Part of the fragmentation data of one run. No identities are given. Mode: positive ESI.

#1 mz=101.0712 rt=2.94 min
#m/z	I(rel)
101.0719	100.0
101.1091	26.8
101.2007	11.8

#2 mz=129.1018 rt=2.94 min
#m/z	I(rel)
128.0743	16.2
128.1126	16.2
129.0640	18.0
129.1029	100.0
129.1657	3.9

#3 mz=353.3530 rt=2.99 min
#m/z	I(rel)
98.1029	23.2
110.0717	19.3
111.1172	22.8
128.9853	19.3
197.2257	20.1
217.0762	19.7
254.1702	23.2
267.1598	22.8
297.1594	22.4
299.0096	22.0
311.2336	19.3
351.1858	28.7
351.2152	55.1
353.3552	100.0

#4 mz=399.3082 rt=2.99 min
#m/z	I(rel)
167.0930	15.5
172.1265	18.6
191.9260	17.7
241.0874	14.9
280.1303	14.0
280.9928	16.1
329.1624	13.0
349.7354	14.3
362.3777	13.0
381.3776	15.5
397.1893	14.6
397.2844	29.2
397.3438	15.5
399.3081	100.0

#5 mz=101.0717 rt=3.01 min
#m/z	I(rel)
100.9971	17.6
101.0709	100.0

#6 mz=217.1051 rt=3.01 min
#m/z	I(rel)
80.9483	11.7
90.9804	16.6
97.1071	10.7
120.0765	11.7
136.0825	10.5
141.0887	11.2
144.0991	11.2
157.1680	16.4
158.0815	23.8
161.0753	11.5
177.0389	10.5
177.0997	10.5
189.1123	14.0
217.1045	100.0

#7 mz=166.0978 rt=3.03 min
#m/z	I(rel)
80.9507	9.3
107.0575	8.8
107.9665	11.3
108.0574	8.8
109.8651	8.6
124.0872	89.3
125.0854	11.8
126.0774	10.9
132.0924	11.8
140.0911	7.7
148.0829	7.0
148.1095	11.5
149.1032	7.9
166.0972	100.0

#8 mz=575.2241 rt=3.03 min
#m/z	I(rel)
89.0617	5.2
174.0800	5.4
259.0988	5.8
260.0909	5.1
261.1094	37.9
262.1106	9.0
263.1166	8.0
267.2144	5.1
335.2203	9.7
337.1043	100.0
338.1138	24.0
339.1088	7.1
365.1335	12.3
366.1449	10.2

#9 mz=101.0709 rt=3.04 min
#m/z	I(rel)
100.0858	21.5
101.0715	100.0

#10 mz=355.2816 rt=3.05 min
#m/z	I(rel)
102.0705	8.9
207.1385	9.7
213.0924	10.2
251.1197	9.9
254.1361	11.5
270.8272	9.9
323.1756	8.9
338.3362	9.1
341.9660	11.9
353.1245	11.3
353.2025	12.3
353.2678	8.7
353.3504	31.8
355.2803	100.0

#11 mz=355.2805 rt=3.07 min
#m/z	I(rel)
124.0881	15.8
158.1411	11.9
174.1205	15.3
197.8568	10.9
200.2439	13.6
214.0923	12.4
217.0783	16.1
218.0611	11.7
234.1150	10.7
241.1980	14.4
353.2646	13.6
353.2907	13.6
353.3559	48.2
355.2815	100.0

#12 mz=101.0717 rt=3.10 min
#m/z	I(rel)
93.3681	11.5
93.3892	11.5
93.5122	5.2
93.7527	32.2
101.0713	100.0

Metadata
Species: Homo sapiens
Instrument: maXis (Bruker Daltonics maXis series)
Preparation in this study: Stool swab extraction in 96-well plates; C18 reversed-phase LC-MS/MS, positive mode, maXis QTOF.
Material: human stool
Project: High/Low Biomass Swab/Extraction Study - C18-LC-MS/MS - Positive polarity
